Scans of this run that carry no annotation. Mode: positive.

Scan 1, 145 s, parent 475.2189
mz | Relative %
:--- | :---
86.0965 | 3
130.0651 | 9
183.0915 | 13
184.0757 | 40
185.0791 | 5
188.0705 | 5
229.0971 | 100
230.1004 | 14
257.0919 | 3
297.1589 | 3

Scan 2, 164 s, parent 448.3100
mz | Relative %
:--- | :---
81.0701 | 50
95.0856 | 80
107.0857 | 67
109.1012 | 53
121.0649 | 65
123.0805 | 48
125.0962 | 65
255.2101 | 54
337.2524 | 75
412.2854 | 100

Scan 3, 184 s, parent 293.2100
mz | Relative %
:--- | :---
81.0700 | 71
93.0700 | 65
95.0855 | 95
99.0441 | 54
107.0855 | 75
109.1012 | 58
119.0855 | 61
123.0804 | 53
151.1118 | 53
275.2002 | 100

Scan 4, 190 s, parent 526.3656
mz | Relative %
:--- | :---
81.0701 | 97
93.0699 | 59
95.0855 | 100
107.0855 | 86
109.1012 | 86
119.0857 | 55
121.1012 | 83
125.0960 | 56
133.1012 | 77
145.1012 | 56

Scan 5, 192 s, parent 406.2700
mz | Relative %
:--- | :---
81.0700 | 88
93.0699 | 74
95.0855 | 93
107.0855 | 74
109.1012 | 94
121.0648 | 100
125.0960 | 66
369.2427 | 71
371.2453 | 78
387.3170 | 65

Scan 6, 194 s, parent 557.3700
mz | Relative %
:--- | :---
81.0700 | 57
86.0965 | 80
89.0598 | 97
95.0856 | 74
107.0856 | 67
109.1011 | 62
125.0962 | 79
133.0859 | 66
143.1066 | 63
197.1535 | 100

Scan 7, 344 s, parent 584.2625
mz | Relative %
:--- | :---
59.0496 | 4
211.0872 | 4
227.1186 | 4
271.1078 | 4
282.2786 | 4
286.1306 | 29
287.1345 | 5
299.1383 | 100
300.1407 | 13
341.3039 | 5

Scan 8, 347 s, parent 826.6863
mz | Relative %
:--- | :---
67.0547 | 3
69.0702 | 4
81.0701 | 5
82.0653 | 4
95.0857 | 5
252.2685 | 14
264.2682 | 100
265.2720 | 17
282.2779 | 10
628.5986 | 7

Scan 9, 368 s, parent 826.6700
mz | Relative %
:--- | :---
59.0497 | 5
81.0702 | 4
250.2531 | 12
252.2691 | 4
262.2527 | 100
263.2557 | 14
264.2681 | 52
265.2718 | 5
280.2639 | 5
628.6008 | 5

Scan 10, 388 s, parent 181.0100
mz | Relative %
:--- | :---
98.9612 | 10
116.9719 | 100
117.9807 | 5
125.9723 | 4
138.1024 | 5
139.0978 | 4
139.9879 | 91
140.0818 | 7
140.9959 | 18
164.0818 | 8

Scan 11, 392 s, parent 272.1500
mz | Relative %
:--- | :---
124.0870 | 7
135.0025 | 3
148.0868 | 2
162.9973 | 8
184.8882 | 2
230.1401 | 38
231.1236 | 24
231.1439 | 8
232.0688 | 44
272.1501 | 100

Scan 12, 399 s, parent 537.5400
mz | Relative %
:--- | :---
252.2695 | 7
262.2528 | 8
263.2565 | 3
264.2683 | 36
265.2723 | 9
281.2947 | 27
282.2780 | 100
283.2827 | 13
299.3061 | 22
537.5387 | 6

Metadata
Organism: Homo sapiens
Mass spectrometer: Q Exactive
Sample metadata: material: feces; extract: ethanol-water (9:1); time: day 9; method: C18 reverse phase, positive ESI, Q Exactive
Keywords: SEED, untargeted metabolomics, fecal
